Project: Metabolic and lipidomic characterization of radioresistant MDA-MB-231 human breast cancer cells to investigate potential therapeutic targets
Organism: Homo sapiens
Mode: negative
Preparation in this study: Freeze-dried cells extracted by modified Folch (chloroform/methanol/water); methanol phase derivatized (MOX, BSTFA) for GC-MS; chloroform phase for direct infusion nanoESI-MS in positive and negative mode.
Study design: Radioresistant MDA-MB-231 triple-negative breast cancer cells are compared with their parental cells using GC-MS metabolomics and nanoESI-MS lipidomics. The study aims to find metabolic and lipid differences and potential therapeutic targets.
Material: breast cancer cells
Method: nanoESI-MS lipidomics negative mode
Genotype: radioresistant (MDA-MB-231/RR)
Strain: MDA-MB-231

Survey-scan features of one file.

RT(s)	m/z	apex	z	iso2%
13	1088.2	2.8e3	-	-
13	1066.0	4.3e3	-	-
13	632.6	3.8e3	-	-
13	1064.7	3.5e3	-	-
13	720.7	3.0e3	-	-
13	640.3	3.2e3	-	-
13	600.1	5.0e3	-	-
13	805.5	4.1e3	-	-
13	590.9	3.5e3	-	-
13	598.3	3.5e3	-	-
13	539.3	5.8e3	-	-
13	593.4	5.5e3	-	-
13	587.4	5.4e3	-	-
13	580.1	5.3e3	-	-
13	1062.6	3.9e3	-	-
13	630.4	3.7e3	-	-
13	809.9	3.6e3	-	-
13	626.4	3.5e3	-	-
13	582.3	6.2e3	-	-
13	556.8	4.8e3	-	-
13	552.1	4.5e3	1	-
13	567.0	4.4e3	-	-
13	534.2	4.3e3	-	-
13	1041.7	4.1e3	1	-
13	556.5	3.6e3	-	-
13	1041.4	3.4e3	-	-
13	1086.7	2.8e3	-	-
14	587.9	5.5e3	-	-
14	762.4	4.8e3	-	-
14	721.6	3.3e3	-	-
14	1089.7	3.0e3	-	-
14	806.3	3.9e3	-	-
14	667.2	3.1e3	-	-
14	835.1	2.8e3	-	-
14	578.6	5.6e3	-	-
14	553.1	3.4e3	-	-
14	1063.4	3.3e3	-	-
14	1030.8	3.2e3	1	-
14	655.9	3.0e3	-	-
14	1055.3	2.8e3	-	-
14	582.2	6.1e3	-	-
14	615.6	5.3e3	-	-
14	580.3	5.0e3	-	-
14	783.5	3.7e3	-	-
14	775.6	3.7e3	-	-
14	776.5	3.4e3	1	-
14	838.5	3.3e3	-	-
14	832.8	3.3e3	-	-
14	628.2	3.1e3	-	-
14	887.6	6.8e3	1	-
14	583.5	5.6e3	-	-
14	748.5	5.6e3	-	-
14	538.1	4.8e3	-	-
14	557.2	4.4e3	-	-
14	1040.6	4.1e3	-	-
14	819.6	4.0e3	-	-
14	746.5	3.4e3	-	-
14	883.5	3.2e3	-	-
14	589.7	3.0e3	-	-
14	510.0	2.8e3	-	-
14	595.7	5.0e3	-	-
14	640.9	3.2e3	-	-
14	722.8	3.2e3	-	-
14	552.5	3.1e3	-	-
14	641.2	3.0e3	-	-
14	1069.4	3.0e3	1	-
14	512.1	2.9e3	-	-
14	630.5	4.6e3	-	-
14	560.1	4.4e3	-	-
14	834.3	4.0e3	-	-
14	836.5	3.1e3	-	-
14	1037.3	2.8e3	-	-
14	560.7	5.7e3	-	-
14	511.1	4.7e3	-	-
14	1065.4	4.1e3	-	-
14	614.4	4.1e3	-	-
14	1095.8	3.3e3	1	-
14	790.8	2.8e3	-	-
15	863.6	3.9e3	-	-
15	616.8	3.8e3	-	-
15	556.6	3.0e3	-	-
15	751.5	2.9e3	-	-
15	655.1	2.8e3	-	-
15	790.5	5.4e3	-	-
15	511.2	3.9e3	-	-
15	783.8	3.8e3	-	-
15	626.1	3.5e3	-	-
15	611.3	5.9e3	-	-
15	722.5	3.7e3	-	-
15	749.6	3.5e3	-	-
15	1014.5	3.5e3	1	-
15	1063.7	3.1e3	-	-
15	792.4	3.1e3	-	-
15	534.7	6.3e3	-	-
15	1088.8	3.1e3	-	-
15	1088.5	2.9e3	-	-
15	608.2	7.0e3	-	-
15	509.0	4.9e3	-	-
15	1067.4	4.2e3	-	-
15	766.5	3.7e3	1	-
15	746.6	3.3e3	-	-
15	593.3	5.4e3	-	-
15	578.5	4.1e3	-	-
15	631.3	4.0e3	-	-
15	810.7	3.8e3	-	-
15	604.6	2.8e3	-	-
15	568.2	7.1e3	1	-
15	806.9	5.8e3	-	-
15	594.9	5.2e3	-	-
15	750.6	3.6e3	-	-
15	744.6	3.5e3	-	-
15	551.3	3.3e3	-	-
15	836.4	3.2e3	1	-
15	1063.4	3.2e3	-	-
15	816.4	3.1e3	-	-
16	789.3	6.5e3	-	-
16	630.4	4.7e3	-	-
16	581.8	4.3e3	-	-
16	831.7	3.6e3	-	-
16	791.4	2.9e3	-	-
16	1056.7	2.9e3	-	-
16	512.1	2.8e3	-	-
16	561.1	6.4e3	-	-
16	887.6	5.7e3	-	-
16	614.1	5.3e3	-	-
16	806.5	4.8e3	-	-
16	631.7	4.2e3	-	-
16	866.5	3.1e3	-	-
16	861.6	3.0e3	-	-
16	1056.4	2.9e3	-	-
16	1087.0	2.8e3	-	-
16	773.5	2.8e3	-	-
16	558.9	6.4e3	-	-
16	666.3	6.2e3	-	-
16	635.2	3.2e3	-	-
16	820.4	2.8e3	-	-
16	761.5	5.7e3	-	-
16	600.1	4.7e3	-	-
16	1065.1	3.9e3	-	-
16	642.0	3.8e3	-	-
16	844.4	3.2e3	-	-
16	744.6	3.0e3	-	-
16	565.8	6.5e3	-	-
16	595.9	6.5e3	-	-
16	590.2	6.4e3	-	-
16	818.5	5.6e3	-	-
16	580.7	4.0e3	-	-
16	757.7	3.9e3	-	-
16	809.8	3.7e3	-	-
16	589.1	3.5e3	-	-
16	606.3	4.8e3	-	-
16	1086.3	3.2e3	-	-
16	551.6	2.9e3	-	-
16	1075.5	2.8e3	1	-
16	785.3	6.6e3	-	-
16	534.4	4.8e3	-	-
16	776.6	4.0e3	1	-
16	540.0	3.5e3	-	-
16	792.5	3.3e3	-	-
16	551.0	3.3e3	-	-
16	634.0	3.2e3	-	-
16	1039.6	3.1e3	-	-
16	749.6	3.0e3	-	-
16	538.9	5.5e3	-	-
16	808.6	5.4e3	-	-
16	511.1	4.7e3	-	-
16	576.4	3.5e3	-	-
16	648.3	2.9e3	-	-
16	1070.4	2.9e3	1	-
16	484.3	2.8e3	-	-
17	556.4	3.2e3	-	-
17	618.4	3.0e3	-	-
17	1084.7	2.8e3	-	-
17	548.1	2.8e3	-	-
17	568.3	6.3e3	-	-
17	666.1	6.2e3	-	-
17	886.5	5.2e3	-	-
17	589.0	3.6e3	-	-
17	581.5	3.2e3	-	-
17	590.9	3.0e3	-	-
17	742.5	2.9e3	1	-
17	607.1	6.8e3	-	-
17	539.3	6.6e3	-	-
17	559.3	6.5e3	-	-
17	718.7	6.2e3	-	-
17	595.4	5.8e3	-	-
17	1087.0	3.5e3	-	-
17	553.2	3.1e3	-	-
17	846.4	2.8e3	-	-
17	581.3	2.8e3	-	-
17	596.4	7.1e3	-	-
17	883.5	3.4e3	1	-
17	618.0	3.4e3	-	-
17	634.4	3.2e3	-	-
17	668.2	3.0e3	-	-
17	576.1	4.6e3	-	-
17	551.1	4.5e3	-	-
17	1067.2	4.3e3	-	-
17	1062.5	3.2e3	-	-
17	549.1	3.1e3	-	-
17	636.0	3.0e3	1	-
17	560.2	4.6e3	-	-
17	835.6	4.6e3	-	-
17	759.1	4.5e3	-	-
17	1040.4	3.5e3	-	-
17	1014.5	3.4e3	-	-
17	764.6	3.2e3	-	-
17	1036.0	2.9e3	-	-
17	588.0	5.5e3	-	-
17	580.2	4.9e3	-	-
17	791.4	3.4e3	-	-
17	592.9	3.1e3	-	-
17	507.0	2.8e3	-	-
18	818.3	5.5e3	-	-
18	667.2	4.2e3	-	-
18	721.6	4.0e3	-	-
18	641.1	3.2e3	-	-
18	1059.5	3.1e3	-	-
18	716.6	2.9e3	-	-
18	643.0	2.9e3	-	-
18	846.5	2.8e3	1	-
18	612.8	6.2e3	-	-
18	597.4	5.0e3	-	-
18	863.7	4.5e3	1	-
18	818.1	4.5e3	-	-
18	639.5	3.6e3	-	-
18	791.5	2.9e3	-	-
18	784.9	5.5e3	-	-
18	789.9	4.9e3	-	-
18	809.2	4.8e3	-	-
18	617.0	4.5e3	-	-
18	632.6	4.2e3	-	-
18	540.0	3.9e3	-	-
18	810.7	3.8e3	-	-
18	579.2	4.7e3	-	-
18	618.1	3.8e3	-	-
18	597.8	3.8e3	-	-
18	767.6	2.9e3	-	-
18	608.9	7.1e3	-	-
18	612.5	6.3e3	-	-
18	579.8	4.6e3	-	-
18	750.6	4.1e3	-	-
18	550.6	3.5e3	-	-
18	592.2	6.1e3	-	-
18	560.4	4.8e3	-	-
18	1069.7	3.0e3	-	-
18	830.6	3.0e3	-	-
18	766.7	2.8e3	-	-
18	818.5	6.2e3	-	-
18	719.6	5.7e3	-	-
18	509.0	4.3e3	-	-
18	626.1	4.1e3	-	-
18	1086.7	3.0e3	-	-
18	1012.5	2.8e3	-	-
18	785.1	6.7e3	-	-
18	1040.6	4.4e3	-	-
18	844.5	4.1e3	-	-
18	1067.2	3.8e3	-	-
19	557.9	4.7e3	-	-
19	836.4	4.0e3	1	-
19	595.3	7.1e3	-	-
19	608.1	6.9e3	-	-
19	612.1	6.1e3	-	-
19	766.6	4.0e3	-	-
19	774.4	3.7e3	-	-
19	600.4	3.6e3	-	-
19	749.6	3.6e3	-	-
19	630.8	3.5e3	-	-
19	746.7	3.0e3	-	-
19	608.5	6.7e3	-	-
19	666.2	5.9e3	1	-
19	606.9	5.8e3	-	-
19	567.1	5.1e3	-	-
19	593.5	4.3e3	-	-
19	606.2	3.8e3	-	-
19	1066.6	3.7e3	-	-
19	638.2	3.1e3	-	-
19	1037.7	2.8e3	-	-
19	556.1	2.8e3	-	-
19	582.0	5.1e3	-	-
19	833.6	3.8e3	-	-
19	577.6	3.5e3	-	-
19	509.2	3.5e3	-	-
19	1088.5	3.1e3	-	-
19	640.4	3.0e3	-	-
19	1060.6	2.9e3	-	-
19	511.4	2.9e3	-	-
19	553.2	2.8e3	-	-
19	1012.8	2.8e3	-	-
19	590.1	6.5e3	1	-
19	820.5	2.9e3	-	-
19	883.5	2.9e3	1	-
19	1014.7	2.9e3	-	-
19	793.4	2.8e3	-	-
19	784.4	4.8e3	-	-
19	617.0	4.7e3	-	-
19	719.6	4.3e3	-	-
19	576.5	3.9e3	-	-
19	1068.9	3.4e3	1	-
19	744.7	2.8e3	-	-
19	637.3	2.8e3	-	-
19	556.8	4.3e3	-	-
19	631.2	3.6e3	-	-
19	792.4	2.8e3	-	-
19	590.7	2.8e3	-	-
19	748.6	5.5e3	-	-
19	606.5	5.1e3	-	-
19	642.2	3.4e3	-	-
19	864.6	3.2e3	1	-
19	604.9	3.0e3	-	-
19	656.2	2.8e3	-	-
19	866.5	2.8e3	-	-
20	790.4	5.8e3	1	-
20	599.5	3.1e3	-	-
20	757.5	2.8e3	-	-
20	536.2	6.7e3	-	-
20	568.2	6.3e3	-	-
20	588.2	5.2e3	-	-
20	624.0	3.5e3	-	-
20	624.2	2.8e3	-	-
20	510.3	2.8e3	-	-
20	608.5	6.8e3	-	-
20	580.1	5.1e3	-	-
20	775.8	4.2e3	-	-
20	616.8	4.1e3	-	-
20	552.4	4.1e3	1	-
20	1088.1	3.1e3	-	-
20	560.9	6.8e3	-	-
20	578.3	6.6e3	-	-
20	886.6	5.8e3	-	-
20	576.1	4.5e3	-	-
20	577.2	3.7e3	-	-
20	861.7	2.9e3	-	-
20	1030.1	2.8e3	-	-
20	592.1	6.4e3	-	-
20	550.1	4.3e3	-	-
20	722.6	3.5e3	-	-
20	758.2	4.9e3	-	-
20	509.1	4.6e3	-	-
20	593.4	4.2e3	-	-
20	834.4	4.1e3	-	-
20	632.9	4.0e3	-	-
20	833.1	3.7e3	-	-
20	805.4	3.6e3	-	-
20	1038.6	3.2e3	-	-
20	864.7	3.2e3	-	-
20	533.2	3.0e3	-	-
20	805.9	2.8e3	-	-
20	887.6	5.7e3	1	-
20	835.6	4.4e3	1	-
20	810.4	4.1e3	-	-
20	618.2	4.0e3	-	-
20	615.2	4.0e3	-	-
20	775.6	3.5e3	-	-
20	766.5	3.3e3	-	-
20	783.9	5.2e3	-	-
20	759.3	4.7e3	-	-
20	576.0	4.7e3	-	-
20	776.5	3.7e3	-	-
20	774.6	3.5e3	-	-
20	1062.8	2.9e3	1	-
21	666.2	6.9e3	-	-
21	789.3	6.4e3	1	-
21	577.6	5.3e3	-	-
21	863.6	5.0e3	-	-
21	598.0	4.2e3	1	-
21	1066.6	3.9e3	-	-
21	634.3	3.5e3	-	-
21	630.1	3.2e3	-	-
21	1069.7	3.2e3	-	-
21	1085.7	2.9e3	-	-
21	1064.6	3.4e3	-	-
21	626.3	3.4e3	-	-
21	764.5	3.2e3	-	-
21	600.9	3.0e3	-	-
21	611.8	5.6e3	-	-
21	614.1	5.2e3	-	-
21	630.7	3.0e3	-	-
21	859.6	3.0e3	-	-
21	509.4	2.8e3	-	-
21	1042.4	2.8e3	-	-
21	632.2	5.4e3	-	-
21	835.6	4.4e3	-	-
21	582.0	4.2e3	-	-
21	580.5	3.7e3	-	-
21	1031.1	3.0e3	-	-
21	820.4	2.9e3	-	-
21	789.4	7.1e3	-	-
21	550.2	5.0e3	-	-
21	614.4	4.9e3	-	-
21	613.5	4.3e3	-	-
21	633.0	3.9e3	-	-
21	591.6	3.6e3	-	-
21	569.2	3.5e3	-	-
21	783.3	3.4e3	-	-
21	591.3	3.2e3	-	-
21	773.6	3.0e3	-	-
21	613.7	4.9e3	-	-
21	806.4	4.5e3	-	-
21	511.1	4.4e3	-	-
